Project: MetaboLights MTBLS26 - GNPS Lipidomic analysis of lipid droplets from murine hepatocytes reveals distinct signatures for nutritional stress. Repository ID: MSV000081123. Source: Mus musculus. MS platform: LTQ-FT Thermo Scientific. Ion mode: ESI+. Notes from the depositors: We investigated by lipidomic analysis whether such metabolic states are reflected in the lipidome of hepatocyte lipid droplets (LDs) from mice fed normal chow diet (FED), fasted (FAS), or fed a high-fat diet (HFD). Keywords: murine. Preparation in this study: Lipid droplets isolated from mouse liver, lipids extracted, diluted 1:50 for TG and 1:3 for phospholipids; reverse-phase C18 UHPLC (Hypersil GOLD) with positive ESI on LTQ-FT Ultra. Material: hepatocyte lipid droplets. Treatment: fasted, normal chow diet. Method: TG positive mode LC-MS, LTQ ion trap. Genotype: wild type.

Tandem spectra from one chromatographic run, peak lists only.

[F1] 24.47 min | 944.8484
575.8032 12
577.5530 53
578.5406 74
580.5661 7
603.5406 61
604.5398 63
634.4520 9
898.7055 100
916.4573 12
927.7835 14

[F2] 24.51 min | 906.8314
578.4186 20
579.3384 18
603.5900 19
604.4352 35
605.4952 100
606.4661 90
607.4869 64
632.5660 21
633.5820 17
889.6963 45

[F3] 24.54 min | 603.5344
149.0128 10
163.0302 7
247.1606 29
263.2353 6
265.1154 100
319.2287 9
321.2686 17
339.2054 27
511.4280 5
529.4354 15

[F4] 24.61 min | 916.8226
589.4293 8
601.4462 70
603.4308 44
615.4639 7
617.4595 100
619.4958 44
629.4669 7
643.5347 7
881.6490 6
899.5708 53

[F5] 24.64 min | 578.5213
134.9650 12
149.0078 12
150.9402 8
239.0339 33
247.1619 26
265.1643 100
266.1552 32
313.2255 17
321.2360 15
503.4573 9

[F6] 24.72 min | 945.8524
507.5979 11
553.4545 6
577.6252 25
579.4556 17
604.6364 6
605.6281 97
661.4080 10
663.5908 26
899.6438 81
928.8784 100

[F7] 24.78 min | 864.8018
551.5179 15
563.5537 14
565.3625 62
577.4266 84
591.5229 100
605.4763 18
847.4841 22

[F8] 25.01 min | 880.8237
577.4533 45
578.4553 89
579.4850 43
580.4757 57
581.4513 9
605.4732 44
606.4951 100
607.5010 14
623.4135 5
862.5859 15

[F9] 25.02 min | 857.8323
542.4771 100
556.4812 16
584.4930 89
601.5309 9
640.5500 20

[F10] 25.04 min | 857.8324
542.4533 100
556.5493 17
584.5182 83
601.5502 8
640.5675 18

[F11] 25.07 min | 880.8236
577.4572 42
578.4421 90
579.5220 40
580.5145 59
581.4775 11
605.5565 41
606.5214 100
607.4745 20
862.4089 11
863.5471 5

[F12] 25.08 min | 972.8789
578.3925 16
603.3776 13
604.5118 55
605.5428 31
606.5778 63
631.9122 11
632.6229 35
662.3583 7
926.8056 100
944.5075 28

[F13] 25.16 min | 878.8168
551.4628 5
577.4351 100
578.4647 19
579.4753 61
603.4857 9
604.4696 14
605.4929 94
860.5653 5
861.4890 14

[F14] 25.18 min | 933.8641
603.4760 34
604.4475 60
605.4808 55
606.6154 34
631.5488 28
632.4813 56
633.4861 98
634.5047 72
635.5447 23
916.5935 100

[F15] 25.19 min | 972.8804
578.6552 15
603.7100 11
604.5516 42
605.5860 32
606.5185 58
631.6172 26
632.6100 32
662.4293 12
926.7011 100
944.6292 35

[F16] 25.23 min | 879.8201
551.4244 6
577.4424 88
578.4914 24
579.4562 64
580.4915 15
605.4871 100
606.4938 26
861.2403 4
861.7797 5
862.5967 5

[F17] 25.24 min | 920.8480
575.2914 20
604.5807 46
605.6634 28
619.6483 31
620.5817 72
621.6084 100
622.4983 22
646.5681 33
647.6954 21
903.5596 54

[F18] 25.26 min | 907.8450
578.4698 26
579.4713 30
604.6003 41
605.5735 76
606.4942 93
607.4909 100
608.4827 49
625.4534 37
633.4603 39
890.6435 26

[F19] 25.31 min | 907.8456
578.4553 27
579.4880 27
604.4637 42
605.5109 78
606.5223 97
607.5031 100
608.5229 39
632.5057 25
633.4606 42
889.5411 28

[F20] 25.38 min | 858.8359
542.4693 100
543.4655 62
556.5248 15
557.5129 10
584.5123 68
585.4938 50
601.4247 7
640.5142 15
641.5740 14

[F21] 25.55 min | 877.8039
576.3633 21
577.4258 94
578.5203 100
595.4018 21
597.4032 64
603.2929 45
604.5240 89
621.6093 19
860.2308 18
860.8430 17

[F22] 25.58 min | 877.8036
577.4687 54
578.5228 100
580.5300 14
595.5477 15
597.4285 42
599.4279 16
602.6075 14
603.7802 43
604.5641 74
621.4908 35

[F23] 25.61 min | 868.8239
579.4432 40
580.4672 100
581.4649 27

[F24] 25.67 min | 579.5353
136.9828 19
150.9944 13
164.9597 12
235.0956 22
239.0732 19
253.0503 100
265.1490 15
266.1234 17
267.1607 11
309.2315 11

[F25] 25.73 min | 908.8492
577.4304 41
578.4714 89
605.5250 36
606.4963 77
607.4683 65
608.4952 72
625.4380 67
626.4233 34
633.5585 42
634.5383 100

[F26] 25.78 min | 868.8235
579.4998 51
580.4492 100
581.4802 15

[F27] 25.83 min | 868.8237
579.4569 40
580.4442 100
581.4493 21

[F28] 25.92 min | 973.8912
601.4229 60
602.4578 28
603.5084 32
673.5147 100
674.5690 40
675.5787 49
676.6557 19
927.7991 13
955.7573 87
956.7942 36

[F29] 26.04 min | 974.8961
602.4182 46
603.5306 44
673.6491 25
674.5526 44
675.6250 64
676.5744 35
677.6843 41
928.6343 26
939.7567 33
957.6221 100

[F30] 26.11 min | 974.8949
601.4765 28
602.5606 40
603.5497 49
605.5266 23
674.5940 67
675.5275 47
676.6071 29
677.6093 40
928.7255 39
957.8217 100

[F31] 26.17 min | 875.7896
575.4478 37
576.4777 57
577.4606 20
578.5892 44
601.5388 50
602.5000 100
604.3566 8
840.5909 8
858.6798 77
875.7939 8

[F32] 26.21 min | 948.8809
576.4745 45
603.4579 55
604.4468 52
605.3931 45
647.6218 46
648.6256 89
649.6337 100
674.5787 76
675.6503 55
931.7061 78

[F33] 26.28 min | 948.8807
603.6083 40
604.5630 40
605.6236 32
647.3842 27
648.5832 74
649.6653 100
651.5779 26
674.5607 36
675.6423 28
931.6598 69

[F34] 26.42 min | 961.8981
577.4866 34
578.5352 37
603.5111 37
604.5887 37
661.6040 85
662.5455 100
663.6568 30
687.5233 50
688.5345 64
944.6481 57

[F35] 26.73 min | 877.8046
575.4796 9
576.3569 6
577.5110 54
578.4352 100
595.5345 7
597.3594 23
603.4612 45
604.5447 61
621.5465 19
860.6432 23

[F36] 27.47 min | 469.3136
299.2278 10
325.2107 63
396.0620 15
400.9208 100
402.0056 10
408.9264 52
423.1081 63
442.4146 10
450.9144 86
451.8756 47

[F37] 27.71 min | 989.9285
603.5953 42
604.4395 73
633.6456 26
687.5627 18
688.7838 35
689.6186 100
690.5869 97
692.7452 19
804.4990 17
971.3250 18

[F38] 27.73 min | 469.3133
325.1565 50
387.0344 10
396.0489 13
400.8796 100
401.9322 10
409.1002 15
410.7233 17
450.7394 36
451.2928 33
452.1891 45

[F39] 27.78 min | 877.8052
575.4918 10
577.5434 77
578.4881 100
595.4709 21
597.4994 81
603.6089 60
604.6115 56
621.4035 68
623.5479 17
860.5013 42

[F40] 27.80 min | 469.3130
325.0237 39
400.8382 100
401.9127 21
408.8617 14
410.7682 9
422.8961 12
423.4843 9
450.8481 42
451.5066 18
452.5204 16

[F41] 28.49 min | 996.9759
666.5677 42
667.5697 100
668.5533 6
669.6970 19
979.7175 11

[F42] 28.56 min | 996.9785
666.6277 61
667.6417 100
668.7351 7
669.6226 28
979.7319 13

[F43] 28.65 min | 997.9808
666.6263 26
667.5927 89
668.6096 100
669.6833 16
670.5902 25
980.8450 14

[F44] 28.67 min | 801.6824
184.0427 100
533.4992 7
545.5648 15
724.5787 8
732.9429 27
741.6851 7

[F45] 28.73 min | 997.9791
666.5677 25
667.5979 94
668.6102 100
669.5627 20
670.6691 26
980.6979 12

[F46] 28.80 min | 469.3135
175.0054 12
325.1446 53
400.9234 100
402.0100 18
410.9929 9
422.8803 24
423.9862 15
450.7963 34
451.4125 45
452.1283 14

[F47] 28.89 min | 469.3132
325.1438 26
396.0161 11
400.9626 100
402.0307 11
409.7019 11
410.9729 9
423.3365 10
425.2706 10
450.7112 33
451.4974 22

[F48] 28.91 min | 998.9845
666.6223 10
667.6095 42
668.6415 100
669.5827 72
670.6534 23
671.6314 15
981.9830 8

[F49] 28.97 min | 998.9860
666.4638 7
667.5946 46
668.5811 100
669.6130 86
670.6142 29
671.6647 15
981.9604 9

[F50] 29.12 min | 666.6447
275.3026 42
283.3276 40
293.2158 100
295.2103 25
309.3861 28
311.3533 34
353.3882 23
354.3122 39
374.4511 35
598.8125 27

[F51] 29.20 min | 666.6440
275.3414 34
293.1812 100
295.2710 13
311.3556 27
353.2743 15
356.3755 14
374.3764 32
598.8417 36
620.7717 23
648.8522 26

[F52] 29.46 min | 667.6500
293.2255 100
294.3138 60
296.2860 24
311.2079 26
354.3973 45
375.3997 24
516.0972 20
588.6555 23
621.9625 41
649.4503 20

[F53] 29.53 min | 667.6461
275.2736 54
276.2434 20
293.2777 100
294.2412 70
295.2771 19
354.3559 62
355.3534 54
516.1989 17
588.6387 48
598.9485 27

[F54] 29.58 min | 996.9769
666.5690 100
667.6444 14
668.6104 20
978.6839 5

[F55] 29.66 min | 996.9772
666.5998 100
667.5771 36
668.6252 21
669.6383 7
978.5849 4
979.5629 4

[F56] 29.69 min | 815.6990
183.9484 100
379.3636 6
589.2219 13
756.3636 8
797.0848 41
797.6075 31
800.3104 14
805.2645 33

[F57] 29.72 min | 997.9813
666.6044 29
667.6229 100
668.5982 86
669.5810 20
670.6099 21
980.5739 14

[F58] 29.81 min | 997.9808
666.6096 29
667.6211 100
668.5991 95
669.6219 22
670.6937 26
980.7166 13

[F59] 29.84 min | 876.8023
575.7304 17
577.5013 98
578.5880 16
579.3400 11
602.6737 10
603.5483 100
808.7521 14
816.4128 8
818.1398 9
859.5286 30

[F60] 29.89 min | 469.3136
325.0686 39
338.9365 12
386.8686 14
400.9651 100
409.0459 9
409.8961 18
425.9040 13
450.8816 30
451.7081 33
452.4644 16
